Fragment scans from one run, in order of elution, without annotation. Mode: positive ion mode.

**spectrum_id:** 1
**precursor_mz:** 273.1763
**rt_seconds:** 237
No.,Ion m/z,rel. int. [%]
1,185.120,100
2,184.107,56
3,158.073,47
4,86.871,37
5,198.928,37
6,224.918,36
7,171.038,32
8,210.889,32
9,120.979,31
10,179.075,30
11,200.106,30
12,209.082,29
13,158.922,28
14,161.879,28
15,211.081,28
16,180.075,28
17,199.128,28
18,225.052,28

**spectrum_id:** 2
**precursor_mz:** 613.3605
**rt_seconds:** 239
No.,Ion m/z,rel. int. [%]
1,308.230,100
2,384.234,87
3,570.154,74
4,368.198,64
5,510.885,64
6,147.114,63
7,277.149,63
8,384.129,63
9,448.868,63
10,345.665,62
11,436.665,62
12,186.075,59
13,187.070,59
14,229.081,59
15,484.275,58
16,583.159,58
17,135.004,57
18,322.109,57

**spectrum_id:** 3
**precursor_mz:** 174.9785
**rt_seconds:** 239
No.,Ion m/z,rel. int. [%]
1,138.960,100
2,105.078,53
3,120.955,40
4,133.979,37
5,126.962,36
6,149.044,36
7,148.071,34
8,123.142,33
9,174.978,33
10,123.083,33
11,78.038,32
12,156.963,32
13,163.092,31
14,117.053,29
15,154.983,27
16,111.982,26
17,152.953,24
18,158.953,21

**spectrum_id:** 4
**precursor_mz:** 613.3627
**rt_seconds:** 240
No.,Ion m/z,rel. int. [%]
1,249.121,100
2,358.218,89
3,244.851,87
4,158.968,84
5,410.790,84
6,530.793,82
7,519.704,79
8,450.983,77
9,504.802,77
10,495.836,75
11,229.126,72
12,186.116,70
13,480.223,70
14,482.179,70
15,519.440,70
16,500.207,69
17,215.129,67
18,431.142,67

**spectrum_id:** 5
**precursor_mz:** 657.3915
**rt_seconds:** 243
No.,Ion m/z,rel. int. [%]
1,514.752,100
2,217.133,93
3,343.172,91
4,418.226,91
5,114.062,89
6,214.120,89
7,526.304,85
8,334.973,82
9,562.296,82
10,544.008,76
11,307.214,74
12,465.847,74
13,248.139,72
14,444.825,72
15,494.450,72
16,645.318,72
17,414.263,70
18,553.154,70

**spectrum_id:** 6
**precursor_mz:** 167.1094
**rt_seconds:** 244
No.,Ion m/z,rel. int. [%]
1,103.054,100
2,142.965,46
3,158.968,44
4,143.008,42
5,142.986,40
6,133.053,33
7,134.939,32
8,106.961,14

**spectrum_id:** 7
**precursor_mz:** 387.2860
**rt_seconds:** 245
No.,Ion m/z,rel. int. [%]
1,205.130,100
2,220.091,20
3,178.116,19
4,329.889,19
5,206.135,19
6,159.058,17
7,330.921,16
8,269.084,16
9,213.143,15
10,260.858,15
11,182.907,15
12,270.120,15
13,316.161,15
14,324.371,15
15,98.062,15
16,183.101,15
17,104.052,14
18,196.130,14

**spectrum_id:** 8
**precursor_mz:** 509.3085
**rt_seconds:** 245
No.,Ion m/z,rel. int. [%]
1,351.164,100
2,299.942,98
3,350.187,91
4,317.206,87
5,185.040,85
6,313.188,85
7,199.178,84
8,398.178,84
9,111.091,82
10,240.137,82
11,416.795,82
12,141.105,76
13,257.986,76
14,416.766,76
15,246.074,75
16,254.146,75
17,428.221,75
18,302.125,69

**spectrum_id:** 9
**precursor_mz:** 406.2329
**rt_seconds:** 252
No.,Ion m/z,rel. int. [%]
1,316.132,100
2,339.410,98
3,398.213,93
4,166.087,92
5,178.112,87
6,382.760,87
7,328.178,85
8,364.890,83
9,403.701,83
10,144.076,82
11,402.191,80
12,292.910,78
13,404.245,78
14,129.106,75
15,203.065,75
16,299.894,75
17,224.098,73
18,316.051,70

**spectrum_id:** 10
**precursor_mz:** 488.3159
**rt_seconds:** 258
No.,Ion m/z,rel. int. [%]
1,248.166,100
2,426.044,100
3,472.217,98
4,189.090,96
5,246.092,96
6,127.089,94
7,148.117,94
8,352.193,87
9,342.872,85
10,369.772,83
11,220.155,81
12,235.166,81
13,470.267,81
14,244.076,80
15,261.156,80
16,353.793,76
17,205.075,74
18,231.127,74

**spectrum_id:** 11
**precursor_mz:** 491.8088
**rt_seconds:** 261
No.,Ion m/z,rel. int. [%]
1,288.921,100
2,399.990,81
3,468.015,81
4,426.521,78
5,212.132,72
6,230.157,72
7,450.058,72
8,241.122,70
9,120.081,69
10,244.079,67
11,129.099,66
12,220.165,66
13,484.266,66
14,139.119,64
15,165.050,64
16,392.171,64
17,175.089,62
18,263.139,62

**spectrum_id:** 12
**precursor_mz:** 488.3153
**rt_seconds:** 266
No.,Ion m/z,rel. int. [%]
1,413.255,100
2,470.298,96
3,272.122,88
4,413.280,75
5,328.135,74
6,369.195,72
7,261.942,68
8,331.674,67
9,221.202,65
10,129.098,64
11,330.833,62
12,252.155,61
13,342.218,61
14,472.210,61
15,268.134,60
16,430.320,60
17,185.037,58
18,363.432,58

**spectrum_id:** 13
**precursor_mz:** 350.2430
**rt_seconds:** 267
No.,Ion m/z,rel. int. [%]
1,292.187,100
2,145.050,68
3,274.222,60
4,269.920,40
5,261.932,39
6,220.182,37
7,260.967,37
8,125.009,36
9,256.147,35
10,171.106,34
11,310.846,34
12,179.088,33
13,253.136,33
14,111.076,32
15,270.954,32
16,225.020,31
17,288.861,31
18,270.889,30

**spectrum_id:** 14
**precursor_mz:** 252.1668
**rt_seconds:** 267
No.,Ion m/z,rel. int. [%]
1,234.953,100
2,241.923,73
3,117.075,71
4,234.907,61
5,205.164,60
6,158.923,57
7,209.169,57
8,116.067,56
9,191.066,56
10,220.106,56
11,192.942,55
12,137.094,53
13,184.975,53
14,200.924,53
15,229.075,53
16,233.053,53
17,180.100,52
18,248.170,52

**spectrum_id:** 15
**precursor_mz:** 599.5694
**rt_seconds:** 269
No.,Ion m/z,rel. int. [%]
1,438.271,100
2,504.262,80
3,399.206,78
4,489.867,77
5,394.860,75
6,407.280,75
7,136.077,74
8,140.147,72
9,159.091,68
10,249.077,68
11,341.239,68
12,177.205,66
13,474.192,65
14,263.139,63
15,443.173,63
16,290.914,62
17,292.226,62
18,492.871,62

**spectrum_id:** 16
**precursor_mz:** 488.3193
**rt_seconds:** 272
No.,Ion m/z,rel. int. [%]
1,413.258,100
2,93.056,61
3,159.099,59
4,350.168,59
5,486.264,59
6,363.190,58
7,342.663,57
8,384.662,56
9,395.904,56
10,195.076,55
11,361.207,53
12,427.911,51
13,430.849,49
14,148.096,48
15,415.892,47
16,429.857,47
17,447.860,47
18,371.102,45

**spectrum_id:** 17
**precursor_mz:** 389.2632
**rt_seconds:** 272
No.,Ion m/z,rel. int. [%]
1,177.083,100
2,253.988,74
3,235.053,67
4,233.898,65
5,116.015,62
6,132.058,57
7,260.189,57
8,343.208,57
9,387.242,56
10,102.052,51
11,170.113,48
12,321.205,48
13,126.024,46
14,323.213,46
15,350.704,46
16,130.076,45
17,303.197,45
18,371.155,45

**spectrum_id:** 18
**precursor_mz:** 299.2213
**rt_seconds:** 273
No.,Ion m/z,rel. int. [%]
1,185.118,100
2,184.108,99
3,226.162,81
4,254.185,81
5,212.141,78
6,146.906,58
7,144.069,56
8,198.124,51
9,174.205,50
10,234.998,50
11,193.032,48
12,234.191,48
13,62.916,47
14,194.901,43
15,141.048,42
16,125.091,41
17,131.092,41
18,226.111,41

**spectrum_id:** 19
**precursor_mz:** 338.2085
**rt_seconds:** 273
No.,Ion m/z,rel. int. [%]
1,208.166,100
2,297.905,39
3,209.170,37
4,336.210,34
5,152.028,31
6,301.163,29
7,262.167,27
8,141.962,27
9,249.140,26
10,278.170,25
11,312.244,25
12,135.078,24
13,148.076,24
14,123.074,23
15,131.035,23
16,204.221,23
17,124.076,22
18,138.971,22

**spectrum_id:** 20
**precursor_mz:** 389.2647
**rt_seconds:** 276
No.,Ion m/z,rel. int. [%]
1,387.231,100
2,154.048,73
3,324.851,64
4,268.852,63
5,342.030,62
6,351.861,59
7,230.015,58
8,127.033,56
9,180.174,56
10,277.106,55
11,157.111,53
12,182.977,53
13,321.049,53
14,111.082,52
15,250.074,52
16,380.106,52
17,360.845,51
18,149.021,50

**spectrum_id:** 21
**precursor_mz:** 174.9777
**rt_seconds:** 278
No.,Ion m/z,rel. int. [%]
1,138.951,100
2,157.960,36
3,129.072,36
4,157.019,34
5,174.975,32
6,120.013,31
7,138.013,30
8,139.949,27
9,156.961,27
10,157.101,27
11,135.083,26
12,134.944,26
13,148.945,25
14,116.930,24
15,159.091,23
16,106.976,22
17,143.012,22
18,116.060,10

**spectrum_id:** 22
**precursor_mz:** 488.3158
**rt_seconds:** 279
No.,Ion m/z,rel. int. [%]
1,472.218,100
2,470.279,44
3,342.932,36
4,137.133,33
5,431.224,33
6,443.134,33
7,426.279,33
8,202.977,32
9,424.854,32
10,485.278,31
11,452.214,30
12,301.087,29
13,304.203,29
14,187.086,29
15,189.054,29
16,323.213,29
17,394.847,29
18,279.153,28

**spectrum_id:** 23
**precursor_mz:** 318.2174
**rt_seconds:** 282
No.,Ion m/z,rel. int. [%]
1,107.085,100
2,194.080,93
3,181.076,87
4,195.083,85
5,208.099,70
6,254.106,57
7,192.148,52
8,218.093,49
9,246.136,48
10,137.042,47
11,152.073,42
12,236.872,42
13,107.046,41
14,204.164,41
15,104.107,40
16,124.076,40
17,289.168,40
18,257.164,39

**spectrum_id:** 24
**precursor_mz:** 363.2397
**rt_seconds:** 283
No.,Ion m/z,rel. int. [%]
1,234.184,100
2,130.048,57
3,300.194,28
4,113.023,27
5,235.190,27
6,178.118,27
7,260.204,26
8,361.222,24
9,102.056,23
10,286.205,21
11,140.138,21
12,204.145,20
13,208.140,20
14,136.075,20
15,194.082,20
16,152.950,20
17,194.154,20
18,306.204,20

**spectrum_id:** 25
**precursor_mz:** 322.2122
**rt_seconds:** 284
No.,Ion m/z,rel. int. [%]
1,264.158,100
2,246.148,69
3,246.184,47
4,247.150,29
5,290.176,17
6,148.073,16
7,265.161,14
8,266.176,14
9,247.187,13
10,206.153,12
11,220.170,10
12,218.153,9
13,162.089,9
14,248.196,9
15,204.134,8
16,248.163,8
17,207.155,7
18,208.170,7

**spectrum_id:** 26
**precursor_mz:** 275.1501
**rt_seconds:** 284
No.,Ion m/z,rel. int. [%]
1,98.059,100
2,262.163,94
3,216.937,82
4,234.952,64
5,263.203,48
6,222.126,47
7,191.059,45
8,271.210,45
9,186.094,43
10,158.098,42
11,184.112,41
12,198.934,39
13,206.114,39
14,157.089,38
15,168.063,38
16,110.883,37
17,194.099,36
18,129.104,36

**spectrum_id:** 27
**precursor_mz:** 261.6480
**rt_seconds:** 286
No.,Ion m/z,rel. int. [%]
1,127.030,100
2,244.932,87
3,216.134,83
4,223.958,80
5,191.126,75
6,213.980,73
7,146.938,69
8,154.075,69
9,241.032,69
10,195.051,68
11,193.132,65
12,123.070,64
13,128.043,64
14,147.097,64
15,160.984,64
16,114.089,61
17,218.917,61
18,247.186,61

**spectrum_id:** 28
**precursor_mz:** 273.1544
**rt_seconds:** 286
No.,Ion m/z,rel. int. [%]
1,198.924,100
2,231.143,73
3,262.157,68
4,204.164,65
5,222.133,62
6,215.114,58
7,180.054,56
8,244.127,55
9,155.020,54
10,161.836,54
11,171.116,54
12,135.108,53
13,220.117,53
14,213.113,52
15,133.098,49
16,271.194,49
17,234.944,48
18,112.987,47

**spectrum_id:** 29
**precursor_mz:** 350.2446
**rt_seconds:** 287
No.,Ion m/z,rel. int. [%]
1,292.191,100
2,274.182,59
3,274.219,56
4,275.221,32
5,293.187,31
6,246.186,29
7,208.174,26
8,234.188,24
9,243.903,23
10,147.085,22
11,275.188,22
12,299.877,22
13,123.072,20
14,238.146,20
15,187.114,19
16,242.106,19
17,237.078,18
18,237.127,18

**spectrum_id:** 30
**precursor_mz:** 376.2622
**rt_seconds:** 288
No.,Ion m/z,rel. int. [%]
1,300.227,100
2,318.203,76
3,260.203,72
4,300.199,63
5,319.202,62
6,177.162,56
7,185.129,34
8,219.068,32
9,107.073,32
10,339.231,30
11,374.283,30
12,149.081,30
13,245.057,30
14,114.106,29
15,123.068,27
16,262.952,27
17,297.202,27
18,136.080,26

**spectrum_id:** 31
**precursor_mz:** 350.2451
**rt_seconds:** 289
No.,Ion m/z,rel. int. [%]
1,274.181,100
2,274.213,95
3,292.188,75
4,234.184,54
5,293.194,43
6,134.102,38
7,220.206,34
8,275.219,34
9,208.165,34
10,144.993,33
11,194.086,32
12,136.075,31
13,167.131,31
14,213.128,31
15,275.185,31
16,117.066,30
17,267.089,29
18,236.203,29

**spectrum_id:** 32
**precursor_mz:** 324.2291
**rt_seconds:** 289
No.,Ion m/z,rel. int. [%]
1,266.173,100
2,248.167,45
3,264.162,37
4,249.209,30
5,148.079,28
6,258.901,28
7,248.199,28
8,137.087,27
9,164.107,26
10,227.178,26
11,110.063,23
12,292.186,23
13,139.032,23
14,123.071,22
15,136.077,22
16,267.181,22
17,275.174,22
18,249.179,21

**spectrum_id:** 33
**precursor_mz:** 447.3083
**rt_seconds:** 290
No.,Ion m/z,rel. int. [%]
1,343.184,100
2,345.192,47
3,304.843,43
4,281.323,39
5,253.111,38
6,324.973,38
7,127.027,37
8,120.057,37
9,155.055,36
10,366.691,36
11,344.186,35
12,257.129,35
13,356.770,35
14,238.112,33
15,229.147,32
16,428.283,32
17,139.035,32
18,245.157,32

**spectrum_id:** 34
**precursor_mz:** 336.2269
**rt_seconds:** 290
No.,Ion m/z,rel. int. [%]
1,234.182,100
2,194.149,97
3,294.902,93
4,110.057,88
5,304.895,82
6,114.986,81
7,289.186,76
8,149.083,74
9,150.103,74
10,170.929,73
11,191.063,73
12,129.070,72
13,146.059,72
14,261.875,72
15,195.034,70
16,183.128,69
17,276.907,68
18,188.106,66

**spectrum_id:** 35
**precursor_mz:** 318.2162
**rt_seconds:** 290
No.,Ion m/z,rel. int. [%]
1,194.076,100
2,181.072,52
3,150.097,50
4,280.919,38
5,105.072,36
6,95.045,31
7,138.051,31
8,262.071,31
9,199.971,30
10,262.166,30
11,137.083,29
12,208.091,29
13,104.109,28
14,135.050,28
15,212.910,28
16,115.057,28
17,117.066,27
18,123.065,27

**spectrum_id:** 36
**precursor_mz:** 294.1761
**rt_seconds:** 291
No.,Ion m/z,rel. int. [%]
1,292.189,100
2,208.167,29
3,292.221,24
4,253.140,21
5,107.085,18
6,204.127,18
7,157.109,17
8,226.111,16
9,195.093,16
10,244.129,15
11,156.984,15
12,122.054,15
13,142.074,15
14,176.144,15
15,212.925,14
16,121.088,14
17,235.130,14
18,224.137,14

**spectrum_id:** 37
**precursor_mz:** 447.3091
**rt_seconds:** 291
No.,Ion m/z,rel. int. [%]
1,343.183,100
2,172.073,73
3,360.376,48
4,210.134,45
5,109.073,41
6,220.076,41
7,277.146,39
8,320.889,38
9,356.206,38
10,330.177,36
11,360.225,36
12,372.204,36
13,380.995,36
14,304.972,35
15,203.068,33
16,260.077,33
17,372.396,33
18,119.959,32

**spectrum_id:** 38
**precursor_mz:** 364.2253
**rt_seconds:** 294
No.,Ion m/z,rel. int. [%]
1,234.184,100
2,235.188,21
3,131.037,18
4,304.190,9
5,345.058,9
6,259.009,8
7,266.161,8
8,316.206,8
9,260.195,7
10,136.076,7
11,193.141,7
12,154.928,7
13,172.185,7
14,112.917,7
15,122.060,7
16,170.999,7
17,230.136,7
18,281.159,7

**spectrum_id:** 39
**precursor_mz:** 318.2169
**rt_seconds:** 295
No.,Ion m/z,rel. int. [%]
1,194.081,100
2,137.084,47
3,170.110,40
4,208.094,38
5,213.035,37
6,101.021,31
7,150.091,31
8,184.101,30
9,241.149,30
10,135.080,28
11,195.078,28
12,180.062,28
13,193.943,27
14,220.921,27
15,103.997,26
16,154.935,26
17,303.260,26
18,134.097,25

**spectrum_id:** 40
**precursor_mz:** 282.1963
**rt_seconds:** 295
No.,Ion m/z,rel. int. [%]
1,184.112,100
2,141.072,34
3,168.104,30
4,236.089,28
5,128.042,27
6,170.102,27
7,185.045,26
8,193.146,26
9,236.144,26
10,212.138,26
11,280.191,26
12,119.062,24
13,142.031,24
14,185.112,24
15,112.072,24
16,213.142,24
17,182.987,23
18,220.105,23

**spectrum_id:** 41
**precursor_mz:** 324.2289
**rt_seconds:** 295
No.,Ion m/z,rel. int. [%]
1,266.177,100
2,248.162,64
3,248.200,59
4,164.107,48
5,137.060,30
6,137.082,25
7,222.130,23
8,127.031,23
9,208.172,23
10,234.959,23
11,268.177,23
12,176.107,22
13,141.072,21
14,146.102,20
15,159.111,19
16,171.088,19
17,206.157,19
18,181.102,18

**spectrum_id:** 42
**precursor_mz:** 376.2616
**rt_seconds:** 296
No.,Ion m/z,rel. int. [%]
1,300.233,100
2,318.206,81
3,300.193,62
4,230.070,39
5,234.182,39
6,145.055,30
7,332.248,26
8,196.949,25
9,333.692,25
10,130.053,25
11,299.897,25
12,374.184,25
13,199.108,24
14,216.904,24
15,260.200,24
16,320.885,23
17,99.056,23
18,306.897,23

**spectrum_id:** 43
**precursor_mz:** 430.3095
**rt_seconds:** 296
No.,Ion m/z,rel. int. [%]
1,329.165,100
2,105.078,48
3,139.117,45
4,127.078,44
5,191.016,42
6,214.927,41
7,252.155,39
8,254.093,38
9,144.086,37
10,309.223,37
11,361.055,36
12,174.116,35
13,227.150,35
14,330.194,35
15,171.080,34
16,238.164,34
17,203.241,33
18,238.143,33

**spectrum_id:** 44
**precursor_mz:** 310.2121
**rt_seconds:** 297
No.,Ion m/z,rel. int. [%]
1,234.146,100
2,252.157,82
3,278.178,50
4,208.174,47
5,194.154,42
6,234.184,41
7,93.070,41
8,235.193,41
9,147.126,37
10,183.009,36
11,222.000,36
12,222.050,36
13,194.907,35
14,195.875,33
15,202.133,33
16,262.152,33
17,136.019,32
18,268.209,32

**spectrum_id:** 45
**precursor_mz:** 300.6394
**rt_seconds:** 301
No.,Ion m/z,rel. int. [%]
1,95.081,100
2,191.143,63
3,235.127,62
4,213.128,59
5,258.111,56
6,222.111,53
7,127.032,52
8,154.008,52
9,188.987,49
10,253.070,49
11,153.086,48
12,157.034,48
13,238.973,48
14,214.094,47
15,250.153,47
16,134.063,46
17,158.121,46
18,170.997,45

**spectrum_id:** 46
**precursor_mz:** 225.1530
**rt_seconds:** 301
No.,Ion m/z,rel. int. [%]
1,138.963,100
2,140.959,75
3,184.970,74
4,105.068,70
5,154.060,54
6,171.093,53
7,158.968,44
8,101.952,42
9,109.074,41
10,192.884,40
11,220.088,40
12,139.031,39
13,174.984,37
14,146.078,35
15,185.116,35
16,143.943,34
17,136.070,33
18,175.920,33

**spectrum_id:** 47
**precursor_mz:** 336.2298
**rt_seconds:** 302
No.,Ion m/z,rel. int. [%]
1,292.190,100
2,274.181,51
3,275.186,29
4,260.202,24
5,149.085,23
6,191.124,23
7,278.178,22
8,120.865,19
9,179.068,19
10,215.121,19
11,93.072,18
12,151.100,18
13,209.114,18
14,218.903,18
15,136.074,18
16,246.183,18
17,260.913,18
18,225.131,17

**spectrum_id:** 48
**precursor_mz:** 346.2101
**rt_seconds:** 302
No.,Ion m/z,rel. int. [%]
1,248.201,100
2,173.031,30
3,111.080,29
4,144.081,28
5,155.050,28
6,250.222,27
7,137.136,25
8,240.141,25
9,294.190,25
10,192.113,25
11,274.221,24
12,101.865,24
13,112.113,24
14,249.220,23
15,311.194,23
16,236.166,22
17,121.102,22
18,271.188,22

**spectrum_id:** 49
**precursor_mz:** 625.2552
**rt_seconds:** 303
No.,Ion m/z,rel. int. [%]
1,342.130,100
2,565.744,100
3,488.314,98
4,209.138,90
5,243.046,88
6,288.138,88
7,488.798,86
8,507.271,86
9,249.109,84
10,278.115,84
11,295.147,84
12,454.780,84
13,373.173,82
14,408.190,82
15,115.034,78
16,408.753,78
17,597.251,78
18,333.163,76

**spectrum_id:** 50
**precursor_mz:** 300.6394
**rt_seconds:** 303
No.,Ion m/z,rel. int. [%]
1,201.111,100
2,233.914,88
3,156.093,86
4,181.082,84
5,207.093,84
6,253.137,83
7,44.972,79
8,123.066,79
9,177.036,79
10,184.115,79
11,218.936,79
12,109.992,78
13,140.055,78
14,159.086,78
15,214.022,78
16,239.904,78
17,246.137,76
18,105.070,74

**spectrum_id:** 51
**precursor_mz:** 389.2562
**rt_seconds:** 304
No.,Ion m/z,rel. int. [%]
1,130.051,100
2,260.200,98
3,387.231,45
4,320.896,36
5,283.846,36
6,260.897,33
7,260.233,32
8,330.201,32
9,189.022,32
10,260.158,30
11,360.230,30
12,130.101,30
13,133.034,30
14,262.201,29
15,290.118,29
16,85.028,28
17,298.996,28
18,173.135,26

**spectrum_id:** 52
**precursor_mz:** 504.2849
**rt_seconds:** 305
No.,Ion m/z,rel. int. [%]
1,399.205,100
2,307.096,77
3,227.172,76
4,158.093,67
5,111.045,63
6,135.078,63
7,148.120,63
8,205.127,62
9,279.803,62
10,231.119,61
11,327.184,61
12,502.231,61
13,380.118,59
14,407.924,58
15,409.876,58
16,428.233,58
17,350.169,57
18,331.667,56

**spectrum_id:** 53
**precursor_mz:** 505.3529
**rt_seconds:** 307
No.,Ion m/z,rel. int. [%]
1,472.225,100
2,428.241,84
3,270.149,81
4,357.353,80
5,440.892,80
6,400.215,79
7,420.174,77
8,488.340,77
9,393.351,76
10,276.119,73
11,167.020,70
12,242.159,70
13,297.112,67
14,367.202,67
15,212.089,66
16,392.215,66
17,447.150,66
18,286.164,64

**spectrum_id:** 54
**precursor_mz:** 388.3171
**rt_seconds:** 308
No.,Ion m/z,rel. int. [%]
1,260.199,100
2,144.098,38
3,115.138,34
4,97.064,33
5,162.054,33
6,95.083,32
7,107.084,31
8,204.031,28
9,376.216,27
10,388.312,27
11,136.074,27
12,240.026,27
13,109.884,26
14,244.126,26
15,285.148,26
16,185.021,25
17,191.184,25
18,211.119,25

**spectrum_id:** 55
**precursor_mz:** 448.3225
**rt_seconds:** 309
No.,Ion m/z,rel. int. [%]
1,406.212,100
2,446.210,96
3,402.220,85
4,343.176,79
5,404.192,75
6,158.079,62
7,302.176,58
8,209.137,54
9,400.209,50
10,275.151,49
11,387.174,45
12,250.075,44
13,347.178,44
14,289.138,39
15,227.142,39
16,235.099,37
17,225.166,36
18,446.253,36

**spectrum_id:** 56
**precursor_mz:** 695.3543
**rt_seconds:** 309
No.,Ion m/z,rel. int. [%]
1,163.105,100
2,621.678,92
3,588.220,87
4,628.445,87
5,413.283,81
6,378.133,79
7,632.373,79
8,180.059,77
9,386.934,77
10,645.949,77
11,167.071,76
12,230.190,76
13,441.213,76
14,467.123,76
15,504.247,76
16,567.276,74
17,279.157,72
18,546.968,72

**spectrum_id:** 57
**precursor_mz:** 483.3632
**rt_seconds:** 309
No.,Ion m/z,rel. int. [%]
1,412.277,100
2,319.245,45
3,338.256,33
4,413.281,28
5,414.286,27
6,383.222,26
7,337.251,24
8,99.086,22
9,225.100,22
10,279.090,21
11,400.340,19
12,183.071,19
13,209.132,19
14,198.171,18
15,223.147,18
16,227.141,18
17,265.043,18
18,133.100,17

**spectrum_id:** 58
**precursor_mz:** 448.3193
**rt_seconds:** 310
No.,Ion m/z,rel. int. [%]
1,337.250,100
2,446.212,95
3,406.218,85
4,319.238,73
5,301.185,56
6,213.164,50
7,241.193,49
8,347.178,44
9,263.093,43
10,183.118,38
11,277.964,38
12,243.170,37
13,344.183,35
14,405.207,35
15,121.105,35
16,240.124,35
17,422.281,35
18,157.103,33

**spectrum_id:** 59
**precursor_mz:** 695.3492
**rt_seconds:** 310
No.,Ion m/z,rel. int. [%]
1,347.139,100
2,459.177,91
3,627.742,86
4,241.162,83
5,578.720,83
6,372.702,79
7,454.235,79
8,533.262,78
9,133.087,76
10,159.088,76
11,676.585,76
12,449.214,74
13,432.080,72
14,384.222,71
15,583.172,71
16,629.808,71
17,532.669,69
18,579.932,69

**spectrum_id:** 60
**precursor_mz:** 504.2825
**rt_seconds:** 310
No.,Ion m/z,rel. int. [%]
1,399.209,100
2,140.062,89
3,199.046,62
4,428.229,62
5,400.950,61
6,180.112,60
7,474.233,60
8,472.234,57
9,487.254,57
10,150.030,56
11,402.170,56
12,428.303,56
13,458.223,56
14,239.132,55
15,149.025,54
16,180.088,52
17,115.033,51
18,325.267,51

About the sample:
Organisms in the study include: Acropora, Porites
Mass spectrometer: maXis
Preparation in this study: Tissue discs extracted in 70% methanol/30% water; Bruker maXis qTOF, water-acetonitrile gradient with 0.1% formic acid, 0.5 ml/min, positive mode data-dependent MS/MS.
Transect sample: A
Setting: Vostok island
Method: maXis qTOF positive mode
Material: coral or algae tissue disc
Extract: 70% methanol
Study: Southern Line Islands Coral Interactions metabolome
